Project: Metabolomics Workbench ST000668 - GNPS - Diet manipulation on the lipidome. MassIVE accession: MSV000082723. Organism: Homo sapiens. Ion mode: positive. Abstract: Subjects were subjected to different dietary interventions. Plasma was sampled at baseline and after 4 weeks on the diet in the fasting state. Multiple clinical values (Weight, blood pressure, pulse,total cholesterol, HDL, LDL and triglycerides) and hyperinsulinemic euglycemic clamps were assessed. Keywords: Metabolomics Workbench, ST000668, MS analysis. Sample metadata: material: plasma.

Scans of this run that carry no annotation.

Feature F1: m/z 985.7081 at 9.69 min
575.4960 (4) 597.4876 (3) 599.5018 (54) 601.5164 (25) 623.5004 (4) 845.6605 (5) 881.7208 (4) 893.7208 (18) 895.6747 (8) 895.7382 (25) 910.7485 (100) 985.7085 (38)

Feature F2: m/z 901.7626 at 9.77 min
892.7351 (11) 897.6917 (100) 901.7570 (38)

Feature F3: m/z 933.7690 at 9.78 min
59.0622 (9) 848.6827 (5) 892.7349 (12) 897.6945 (98) 900.7085 (35) 900.7888 (17) 901.2276 (4) 901.7541 (75) 933.7725 (100)

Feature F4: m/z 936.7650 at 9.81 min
261.2206 (3) 571.4710 (64) 573.4860 (66) 597.4871 (65) 599.5007 (9) 615.4988 (3) 623.5017 (4) 625.5184 (26) 833.7001 (5) 851.7119 (29) 868.7382 (100) 919.7371 (8) 936.7684 (81)

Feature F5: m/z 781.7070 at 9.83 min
211.2045 (3) 467.4081 (90) 493.4237 (99) 495.4402 (41) 521.4562 (100) 523.4694 (24) 549.4855 (67) 577.5187 (53) 766.6894 (84) 781.7003 (15)

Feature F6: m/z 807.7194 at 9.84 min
59.0624 (13) 467.4086 (7) 493.4243 (9) 495.4392 (4) 505.4274 (5) 507.4397 (15) 509.4548 (10) 519.4371 (3) 521.4568 (11) 522.5245 (5) 523.4720 (3) 533.4539 (6) 545.4545 (12) 547.4708 (10) 549.4821 (7) 559.4705 (10) 561.4853 (8) 575.5014 (3) 577.5161 (6) 587.5012 (3) 766.6896 (14) 781.6938 (4) 804.5490 (3) 804.7040 (100) 807.7155 (46)

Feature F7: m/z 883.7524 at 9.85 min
59.0623 (9) 184.0723 (5) 559.4697 (4) 561.4836 (5) 798.6630 (3) 836.7530 (3) 863.7092 (3) 873.6905 (100) 876.6974 (20) 876.7982 (8) 880.7262 (64) 883.7426 (62)

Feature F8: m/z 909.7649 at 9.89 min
59.0623 (4) 573.4849 (3) 595.4728 (6) 597.4873 (100) 599.5023 (72) 859.7153 (4) 877.7235 (29) 894.7529 (56) 909.7624 (37)

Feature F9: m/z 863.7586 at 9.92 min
88.1128 (10) 533.4568 (9) 535.4718 (10) 549.4875 (3) 550.4893 (4) 551.5048 (4) 552.5063 (8) 559.4705 (6) 571.4731 (5) 573.4868 (8) 575.5030 (7) 576.5079 (8) 578.5232 (4) 797.6638 (8) 813.6975 (5) 823.6801 (100) 830.7224 (74) 846.7274 (3)

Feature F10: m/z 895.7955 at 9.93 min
261.2210 (4) 337.2740 (5) 338.2763 (3) 548.4736 (4) 552.5045 (5) 573.4866 (10) 574.4897 (16) 575.4999 (5) 576.5037 (8) 595.4708 (8) 596.4747 (16) 597.4871 (46) 598.4916 (98) 599.5035 (42) 600.5065 (86) 601.5186 (7) 602.5211 (13) 623.5023 (3) 624.5073 (9) 650.5220 (3) 823.6783 (25) 830.7206 (20) 860.7182 (8) 863.6655 (3) 863.7709 (25) 878.7318 (100) 892.8702 (8)

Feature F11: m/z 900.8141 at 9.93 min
573.4843 (5) 574.4905 (5) 589.5189 (22) 591.5343 (4) 595.4691 (5) 596.4737 (4) 597.4882 (15) 598.4875 (27) 599.5021 (15) 600.5050 (24) 601.5123 (6) 602.5189 (5) 619.4680 (10) 621.4844 (7) 878.7323 (26) 883.7427 (5) 895.7568 (100)

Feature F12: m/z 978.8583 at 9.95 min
102.1286 (6) 603.5283 (3) 625.5194 (5) 627.5338 (9) 653.5474 (7) 899.7067 (9) 900.7103 (23) 922.7748 (16) 938.8021 (65) 964.6829 (4) 964.8291 (100) 978.8466 (28)
